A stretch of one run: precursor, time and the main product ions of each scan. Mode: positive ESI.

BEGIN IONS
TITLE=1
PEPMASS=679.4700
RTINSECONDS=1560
95.0855 1
283.2647 6
284.2670 1
309.2804 6
310.2827 1
677.4840 2
679.4694 100
END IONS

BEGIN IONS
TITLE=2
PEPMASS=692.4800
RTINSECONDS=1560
309.2799 12
310.2831 3
692.4765 100
END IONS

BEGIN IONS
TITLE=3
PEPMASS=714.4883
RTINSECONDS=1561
309.2810 8
310.2819 3
679.4687 20
679.9715 18
680.4739 9
714.4900 100
END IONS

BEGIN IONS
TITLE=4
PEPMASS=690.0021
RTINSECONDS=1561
69.0699 5
95.0858 4
309.2799 100
310.2835 21
END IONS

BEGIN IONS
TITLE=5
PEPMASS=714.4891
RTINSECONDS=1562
309.2796 9
310.2823 2
679.4697 13
679.9695 10
680.4703 4
680.9739 2
712.5146 1
714.4897 100
END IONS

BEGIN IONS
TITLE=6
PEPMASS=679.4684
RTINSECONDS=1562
67.0542 1
283.2638 5
284.2669 1
309.2796 4
310.2819 1
677.4821 2
679.4682 100
END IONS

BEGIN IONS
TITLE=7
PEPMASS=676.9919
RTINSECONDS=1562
283.2638 100
284.2670 19
309.2794 74
310.2818 19
END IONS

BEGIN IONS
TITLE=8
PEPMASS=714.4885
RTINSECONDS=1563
309.2790 10
310.2814 3
679.4672 4
679.9698 3
680.4711 1
712.0104 1
712.5093 1
714.4887 100
END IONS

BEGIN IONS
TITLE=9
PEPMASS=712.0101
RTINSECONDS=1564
95.0854 5
309.2791 100
310.2825 21
679.4669 17
679.9708 15
680.4704 5
712.0120 8
END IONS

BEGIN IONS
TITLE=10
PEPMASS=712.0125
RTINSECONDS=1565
69.0698 5
309.2799 100
310.2831 19
679.4695 7
679.9700 6
712.0123 7
END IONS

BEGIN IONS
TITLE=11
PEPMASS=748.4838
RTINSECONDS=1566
714.4904 100
714.9911 82
715.4930 37
715.9942 14
746.5973 7
END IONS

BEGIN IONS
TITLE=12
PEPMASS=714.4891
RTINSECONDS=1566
69.0702 1
83.0854 1
95.0857 1
309.2799 13
310.2829 4
311.2864 1
679.9705 1
714.4898 100
END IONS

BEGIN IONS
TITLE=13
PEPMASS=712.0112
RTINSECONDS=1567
83.0855 4
309.2795 100
310.2828 23
712.0109 4
END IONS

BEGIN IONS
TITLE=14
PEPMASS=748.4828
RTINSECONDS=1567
714.4897 100
714.9918 89
715.4943 37
715.9950 14
746.6012 5
END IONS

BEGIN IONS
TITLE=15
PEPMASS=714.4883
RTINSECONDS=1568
309.2791 16
310.2827 4
714.4889 100
END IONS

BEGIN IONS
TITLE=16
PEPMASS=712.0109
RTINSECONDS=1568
69.0700 4
309.2791 100
310.2824 23
712.0108 5
END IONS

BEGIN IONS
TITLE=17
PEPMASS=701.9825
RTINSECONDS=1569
90.9768 3
226.9518 7
283.2635 3
284.2686 1
309.2785 4
310.2838 1
362.9272 4
670.4634 2
700.4659 2
701.9827 100
END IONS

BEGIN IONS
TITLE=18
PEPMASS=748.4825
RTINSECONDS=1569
714.4877 100
714.9899 78
715.4921 36
715.9913 14
END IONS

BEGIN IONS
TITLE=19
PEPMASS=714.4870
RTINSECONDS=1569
69.0698 1
309.2794 15
310.2827 4
714.4890 100
END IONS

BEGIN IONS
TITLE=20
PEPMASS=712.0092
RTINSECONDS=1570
309.2795 100
310.2827 21
712.0120 5
END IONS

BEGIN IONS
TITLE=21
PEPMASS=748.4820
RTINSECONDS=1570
714.4889 100
714.9904 81
715.4921 42
715.9937 11
END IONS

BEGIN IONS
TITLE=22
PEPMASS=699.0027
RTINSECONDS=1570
69.0690 11
90.9768 11
226.9520 17
283.2639 100
284.2682 29
309.2797 87
310.2812 20
699.0024 15
END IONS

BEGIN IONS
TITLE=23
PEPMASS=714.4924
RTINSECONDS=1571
83.0858 1
309.2797 14
310.2826 4
714.4899 100
END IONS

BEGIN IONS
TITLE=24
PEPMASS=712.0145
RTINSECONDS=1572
69.0699 4
81.0698 5
309.2793 100
310.2828 22
712.0120 5
END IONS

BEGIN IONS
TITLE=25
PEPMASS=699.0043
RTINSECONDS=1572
226.9538 10
283.2637 100
284.2678 22
309.2797 75
310.2823 11
698.9991 14
END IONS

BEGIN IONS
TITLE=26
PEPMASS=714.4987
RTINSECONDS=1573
95.0859 1
309.2789 11
310.2829 3
311.2862 1
714.4891 100
END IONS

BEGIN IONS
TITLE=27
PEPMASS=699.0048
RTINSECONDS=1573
226.9514 10
283.2629 100
284.2666 16
309.2793 90
310.2826 22
362.9264 9
699.0035 17
END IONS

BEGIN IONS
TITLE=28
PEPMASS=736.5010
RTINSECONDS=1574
309.2803 9
701.4799 21
701.9828 17
702.4830 10
736.5022 100
END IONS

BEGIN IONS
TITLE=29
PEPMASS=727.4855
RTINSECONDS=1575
692.4750 6
692.9809 6
693.4796 3
727.4835 100
END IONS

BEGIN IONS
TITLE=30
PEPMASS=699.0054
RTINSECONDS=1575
90.9767 18
226.9516 20
283.2635 100
284.2669 22
309.2798 87
310.2836 25
362.9253 13
699.0063 14
END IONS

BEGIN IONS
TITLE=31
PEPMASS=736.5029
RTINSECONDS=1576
309.2790 8
310.2820 3
701.4818 6
701.9830 8
702.4833 3
702.9875 2
736.5024 100
END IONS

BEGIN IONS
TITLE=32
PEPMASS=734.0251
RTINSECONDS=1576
256.9642 10
309.2798 100
310.2831 21
701.4805 41
701.9863 30
702.4849 18
734.0240 16
END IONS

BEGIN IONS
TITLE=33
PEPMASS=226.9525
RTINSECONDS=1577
62.9289 7
90.9768 100
162.9933 9
164.9925 4
172.9888 21
174.9873 5
END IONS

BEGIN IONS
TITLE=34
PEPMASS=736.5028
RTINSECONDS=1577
309.2798 10
310.2832 3
701.4811 2
701.9846 3
702.4876 1
734.0222 1
736.5033 100
END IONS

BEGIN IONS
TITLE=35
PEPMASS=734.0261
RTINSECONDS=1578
83.0860 7
309.2794 100
310.2822 27
701.4813 15
701.9860 13
702.4868 4
734.0245 14
END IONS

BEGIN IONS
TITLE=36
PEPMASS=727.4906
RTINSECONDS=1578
692.4794 4
692.9800 3
727.4837 100
END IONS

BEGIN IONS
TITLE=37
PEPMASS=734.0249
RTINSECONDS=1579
95.0853 4
309.2792 100
310.2828 21
701.4828 6
702.4872 4
734.0250 12
END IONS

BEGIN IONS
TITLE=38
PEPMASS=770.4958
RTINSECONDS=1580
90.9767 12
158.9639 5
179.0020 5
226.9522 13
362.9265 9
430.9153 6
727.4823 26
728.4855 12
736.5021 96
737.0038 100
737.5052 44
738.0075 14
END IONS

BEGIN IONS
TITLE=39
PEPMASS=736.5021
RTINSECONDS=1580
81.0698 1
309.2791 12
310.2829 3
734.0264 1
734.5302 1
736.5026 100
END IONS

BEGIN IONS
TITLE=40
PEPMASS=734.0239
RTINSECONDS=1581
69.0700 5
95.0854 5
309.2794 100
310.2825 21
734.0259 9
END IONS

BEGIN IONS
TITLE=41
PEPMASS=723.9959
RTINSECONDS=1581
283.2611 5
309.2769 5
721.5071 5
722.4749 7
723.9948 100
END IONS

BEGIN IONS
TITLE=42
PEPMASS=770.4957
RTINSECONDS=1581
90.9764 10
226.9514 5
362.9266 9
727.4802 12
728.4861 5
736.5006 100
737.0026 84
737.5040 38
738.0052 13
END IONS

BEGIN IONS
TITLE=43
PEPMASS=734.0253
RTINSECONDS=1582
81.0696 4
309.2799 100
310.2835 24
734.0243 7
END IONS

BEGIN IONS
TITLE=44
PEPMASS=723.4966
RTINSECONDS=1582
283.2652 5
309.2801 5
721.5084 4
723.4958 100
END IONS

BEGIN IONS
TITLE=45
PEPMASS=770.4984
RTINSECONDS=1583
90.9769 8
226.9524 8
362.9276 7
430.9155 5
727.4848 8
728.4865 5
736.5037 100
737.0043 83
737.5067 44
738.0087 14
END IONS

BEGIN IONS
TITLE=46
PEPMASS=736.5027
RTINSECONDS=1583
309.2797 14
310.2830 3
734.5267 1
736.5029 100
END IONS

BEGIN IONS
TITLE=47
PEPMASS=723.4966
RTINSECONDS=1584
283.2635 6
284.2669 1
309.2791 5
721.5100 3
723.4953 100
END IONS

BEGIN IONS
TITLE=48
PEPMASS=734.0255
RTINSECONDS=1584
69.0698 5
95.0861 5
309.2800 100
310.2834 21
734.0249 9
END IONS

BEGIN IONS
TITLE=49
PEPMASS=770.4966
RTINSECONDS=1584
90.9768 8
226.9524 7
362.9272 6
727.4838 10
728.4834 6
736.5030 100
737.0051 85
737.5071 43
738.0104 11
END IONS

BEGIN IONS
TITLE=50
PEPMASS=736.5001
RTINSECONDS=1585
95.0862 1
309.2794 14
310.2828 4
311.2871 1
734.0270 1
734.5238 1
736.5029 100
END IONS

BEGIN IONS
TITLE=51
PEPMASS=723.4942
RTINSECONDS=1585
283.2632 5
284.2672 1
309.2794 5
721.5072 3
723.4946 100
END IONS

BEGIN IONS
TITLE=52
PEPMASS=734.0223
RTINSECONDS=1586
69.0698 5
83.0854 4
309.2793 100
310.2826 23
734.0245 8
END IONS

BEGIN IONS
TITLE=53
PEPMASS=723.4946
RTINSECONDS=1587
283.2637 7
309.2792 4
310.2837 1
721.5096 2
723.4946 100
END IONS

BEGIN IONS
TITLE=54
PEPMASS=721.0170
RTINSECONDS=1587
283.2639 100
284.2670 26
309.2793 82
310.2824 17
721.0172 22
END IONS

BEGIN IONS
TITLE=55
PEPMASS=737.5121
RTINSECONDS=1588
309.2795 4
310.2827 3
735.0247 1
737.5054 100
END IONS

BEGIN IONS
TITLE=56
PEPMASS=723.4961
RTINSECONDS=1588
283.2642 6
284.2678 2
309.2799 4
721.5096 2
723.4947 100
END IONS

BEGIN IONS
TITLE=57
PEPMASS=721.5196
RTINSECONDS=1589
283.2640 100
284.2677 23
309.2791 88
END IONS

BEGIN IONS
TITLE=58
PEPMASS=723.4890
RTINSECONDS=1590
283.2637 7
309.2794 5
721.5069 3
723.4948 100
END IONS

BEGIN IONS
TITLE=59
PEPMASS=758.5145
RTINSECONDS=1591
309.2784 8
723.4929 12
723.9968 13
724.4967 7
758.5145 100
END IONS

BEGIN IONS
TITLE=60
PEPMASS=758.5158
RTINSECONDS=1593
309.2802 9
310.2839 2
723.4952 6
723.9929 6
724.4976 2
758.5147 100
END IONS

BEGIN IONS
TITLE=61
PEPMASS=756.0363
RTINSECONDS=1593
309.2796 100
310.2827 36
723.4949 35
723.9991 36
724.4988 17
756.0449 21
END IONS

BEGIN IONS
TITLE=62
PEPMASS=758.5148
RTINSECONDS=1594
309.2791 9
310.2821 3
723.4980 1
723.9965 2
756.5381 1
758.5157 100
END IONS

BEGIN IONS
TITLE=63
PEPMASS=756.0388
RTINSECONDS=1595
309.2793 100
310.2833 20
723.4924 14
723.9962 10
756.0353 11
END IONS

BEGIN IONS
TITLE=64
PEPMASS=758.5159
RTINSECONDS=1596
309.2798 11
310.2833 3
723.4933 1
756.0349 1
756.5416 2
758.5157 100
END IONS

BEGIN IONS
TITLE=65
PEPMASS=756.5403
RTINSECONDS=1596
69.0699 8
309.2792 100
310.2831 24
723.9953 5
724.5012 5
756.5412 13
END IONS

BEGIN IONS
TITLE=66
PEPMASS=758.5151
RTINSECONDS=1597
83.0853 1
309.2791 12
310.2826 3
756.0381 1
756.5414 1
758.5153 100
END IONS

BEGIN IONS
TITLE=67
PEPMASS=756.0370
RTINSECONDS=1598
81.0696 4
95.0854 5
309.2793 100
310.2825 22
311.2852 5
756.0397 13
END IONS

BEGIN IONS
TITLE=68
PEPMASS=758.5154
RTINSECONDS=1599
81.0700 1
83.0857 1
309.2791 12
310.2825 3
756.0368 1
756.5377 1
758.5153 100
END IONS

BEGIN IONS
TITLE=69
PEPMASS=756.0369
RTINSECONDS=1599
95.0858 5
309.2796 100
310.2825 21
756.0364 14
END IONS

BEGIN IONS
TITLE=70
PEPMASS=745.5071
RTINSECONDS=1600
283.2634 7
309.2786 5
745.5081 100
END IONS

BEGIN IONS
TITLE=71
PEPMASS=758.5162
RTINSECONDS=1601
309.2798 11
310.2839 3
311.2875 1
756.0407 1
756.5406 1
758.5157 100
END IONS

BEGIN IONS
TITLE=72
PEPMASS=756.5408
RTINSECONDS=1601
69.0696 5
309.2799 100
310.2829 23
311.2859 4
756.5377 12
END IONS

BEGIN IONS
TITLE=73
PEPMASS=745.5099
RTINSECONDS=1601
283.2636 5
309.2794 5
745.5084 100
END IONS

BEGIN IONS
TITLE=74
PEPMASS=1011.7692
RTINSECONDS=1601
1011.7686 100
END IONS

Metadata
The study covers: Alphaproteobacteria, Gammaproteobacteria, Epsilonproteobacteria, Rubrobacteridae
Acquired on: maXis
Sample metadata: material: bacterial cells; method: C18 reversed phase, positive ESI, maXis QToF; extract: acetone extract of biomass
Title: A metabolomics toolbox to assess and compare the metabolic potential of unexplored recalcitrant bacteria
